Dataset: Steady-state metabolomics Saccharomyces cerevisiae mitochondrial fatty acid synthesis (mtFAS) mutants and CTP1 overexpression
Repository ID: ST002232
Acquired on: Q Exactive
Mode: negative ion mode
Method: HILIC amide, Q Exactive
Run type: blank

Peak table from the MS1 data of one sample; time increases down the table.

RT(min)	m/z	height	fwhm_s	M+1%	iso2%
5.15	114.010	1.6e6	1	-	-
5.15	103.018	1.6e6	3	-	-
5.15	167.036	1.5e6	2	-	-
5.15	214.093	1.5e6	2	-	-
5.15	128.026	1.3e6	2	-	-
5.15	92.014	1.3e6	2	-	-
5.15	140.026	1.2e6	2	-	-
5.15	117.029	1.2e6	2	-	-
5.15	80.002	1.2e6	3	-	-
5.15	113.000	1.1e6	11	-	-
5.15	237.089	7.0e6	2	-	-
5.15	182.047	6.7e6	2	-	-
5.15	170.047	6.3e6	2	-	-
5.15	211.074	6.1e6	2	-	-
5.15	81.046	3.6e6	3	-	-
5.15	238.084	3.4e6	2	-	-
5.15	212.058	3.3e6	2	-	-
5.15	158.055	3.0e6	2	-	-
5.15	197.058	2.4e6	2	-	-
5.15	208.063	2.3e6	2	-	-
5.15	118.005	2.2e6	2	-	-
5.15	250.084	2.1e6	1	-	-
5.15	176.058	2.0e6	2	-	-
5.15	239.069	2.0e6	2	-	-
5.15	174.042	2.0e6	2	-	-
5.15	145.016	1.9e6	2	-	-
5.15	235.074	1.9e6	2	-	-
5.15	154.041	1.8e6	2	-	-
5.15	198.042	1.8e6	2	-	-
5.15	189.042	1.7e6	2	-	-
5.15	276.100	1.7e6	1	-	-
5.15	268.095	1.7e6	3	-	-
5.15	94.005	1.6e6	2	-	-
5.15	279.111	1.5e6	1	-	-
5.15	185.058	1.4e6	1	-	-
5.15	168.032	1.4e6	2	-	-
5.15	174.031	1.4e6	2	-	-
5.15	209.058	1.4e6	2	-	-
5.15	238.073	1.3e6	3	-	-
5.15	178.073	1.1e6	2	-	-
5.15	263.105	1.1e6	4	-	-
5.15	173.058	1.1e6	3	-	-
5.15	112.986	1.1e6	2	-	-
5.16	106.045	4.4e6	2	-	-
5.16	160.027	1.3e6	2	-	-
5.17	255.233	1.9e6	2	-	-
5.18	82.030	3.7e6	1	-	-
5.18	81.046	2.6e6	1	-	-
5.20	106.038	6.7e6	2	-	-
5.20	82.030	5.9e6	3	-	-
5.20	82.041	5.5e6	3	-	-
5.20	97.005	3.2e6	4	-	-
5.20	103.031	1.9e6	3	-	-
5.20	92.034	1.7e6	5	-	-
5.20	92.029	1.3e6	4	-	-
5.20	258.099	1.2e6	2	-	-
5.20	170.047	6.8e6	1	10	-
5.20	108.021	5.1e6	3	-	-
5.20	141.021	4.9e6	1	-	-
5.20	121.028	4.3e6	1	-	-
5.20	130.046	3.9e6	3	-	-
5.20	144.044	3.5e6	1	-	-
5.20	118.005	3.2e6	1	-	-
5.20	106.037	3.1e6	1	-	-
5.20	197.058	2.7e6	1	-	-
5.20	186.042	2.3e6	4	-	-
5.20	124.015	2.2e6	3	-	-
5.20	208.063	2.2e6	2	-	-
5.20	145.016	2.1e6	3	-	-
5.20	121.056	2.1e6	2	-	-
5.20	133.016	2.1e6	2	-	-
5.20	235.074	1.9e6	2	-	-
5.20	156.032	1.8e6	1	-	-
5.20	130.029	1.5e6	3	-	-
5.20	183.031	1.5e6	2	-	-
5.20	185.071	1.5e6	4	-	-
5.20	94.005	1.4e6	3	-	-
5.20	218.068	1.4e6	6	-	-
5.20	120.061	1.4e6	5	-	-
5.20	209.058	1.4e6	2	-	-
5.20	106.005	1.4e6	2	-	-
5.20	183.042	1.4e6	2	-	-
5.20	103.018	1.4e6	4	-	-
5.20	216.052	1.3e6	4	-	-
5.20	262.084	1.3e6	2	-	-
5.20	145.040	1.2e6	2	-	-
5.21	81.046	3.2e6	2	-	-
5.21	134.047	1.2e6	17	-	-
5.21	176.066	1.1e6	5	-	-
5.22	106.045	5.6e6	3	-	-
5.23	106.037	2.9e6	2	-	-
5.23	101.000	1.5e6	2	-	-
5.24	106.038	5.9e6	3	-	-
5.24	239.069	1.9e6	6	-	-
5.25	156.057	6.5e6	2	-	-
5.25	82.041	5.3e6	6	-	-
5.25	82.030	4.8e6	1	-	-
5.25	110.036	4.8e6	6	-	-
5.25	106.046	2.2e6	5	-	-
5.25	94.041	1.7e6	2	-	-
